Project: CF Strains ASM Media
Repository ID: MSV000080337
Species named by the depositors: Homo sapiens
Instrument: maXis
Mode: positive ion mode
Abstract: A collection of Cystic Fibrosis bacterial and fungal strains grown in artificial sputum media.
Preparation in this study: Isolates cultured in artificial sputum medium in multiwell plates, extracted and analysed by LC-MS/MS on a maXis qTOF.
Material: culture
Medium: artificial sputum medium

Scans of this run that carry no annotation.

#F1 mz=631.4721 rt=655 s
84.088 97, 101.073 999, 102.131 238, 105.005 125, 123.009 125
161.133 103, 177.025 134, 195.078 139, 264.267 105, 272.165 121
349.115 114, 365.128 110, 478.966 99, 531.407 99

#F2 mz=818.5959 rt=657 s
184.074 80, 233.225 66, 237.103 67, 251.152 81, 263.095 62
284.159 118, 286.182 447, 287.184 269, 288.197 999, 288.245 111
289.200 350, 290.219 85, 398.354 68, 816.557 96

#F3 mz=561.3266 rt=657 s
198.973 158, 264.273 233, 265.276 158, 281.298 186, 282.280 616
299.314 176, 306.200 142, 310.307 233, 383.404 142, 515.323 171
527.367 160, 559.388 600, 559.515 730, 561.330 999

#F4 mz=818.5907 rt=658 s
115.076 154, 117.097 139, 175.130 135, 281.100 135, 283.006 149
283.120 233, 286.180 696, 287.183 143, 288.196 999, 289.199 216
568.215 137, 700.578 143, 815.551 184, 816.552 160

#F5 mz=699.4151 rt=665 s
67.085 80, 166.099 140, 177.120 111, 206.895 87, 264.271 121
313.188 85, 325.271 95, 341.318 84, 429.290 80, 631.597 85
632.596 80, 641.512 106, 696.578 84, 699.416 999

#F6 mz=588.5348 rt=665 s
107.087 200, 117.090 252, 121.098 143, 178.164 133, 206.898 131
264.273 138, 275.952 202, 332.300 150, 381.119 131, 388.908 131
465.270 133, 573.475 157, 585.521 140, 588.539 999

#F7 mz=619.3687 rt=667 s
313.175 231, 449.359 169, 539.898 210, 540.006 220, 553.385 248
559.523 278, 574.395 163, 603.018 163, 615.465 171, 616.574 193
616.585 204, 617.366 259, 617.571 182, 619.368 999

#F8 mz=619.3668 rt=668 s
99.999 243, 183.018 205, 185.108 239, 310.311 225, 313.182 454
400.741 246, 403.244 215, 413.991 208, 541.010 257, 553.390 253
559.358 212, 575.352 212, 617.367 243, 619.366 999

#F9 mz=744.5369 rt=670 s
184.069 210, 309.276 94, 314.340 100, 331.079 110, 337.292 120
341.302 116, 600.497 119, 603.526 289, 604.541 120, 615.488 117
684.519 150, 688.506 114, 742.523 182, 744.539 999

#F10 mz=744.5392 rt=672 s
113.100 59, 184.072 55, 251.093 61, 262.142 75, 308.145 95
572.401 75, 603.531 72, 615.483 88, 630.394 60, 632.417 53
684.523 93, 741.525 54, 742.520 76, 744.536 999

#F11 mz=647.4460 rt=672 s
211.060 270, 213.069 222, 262.253 161, 264.267 852, 265.273 218
283.275 270, 475.302 240, 535.320 186, 587.434 186, 587.560 164
628.606 216, 629.610 176, 645.411 145, 647.443 999

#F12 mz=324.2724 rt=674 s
99.015 92, 102.018 140, 112.022 122, 126.040 199, 126.969 114
127.048 123, 156.084 98, 172.041 136, 207.044 96, 227.094 85
233.116 85, 304.189 94, 322.188 107, 324.272 999
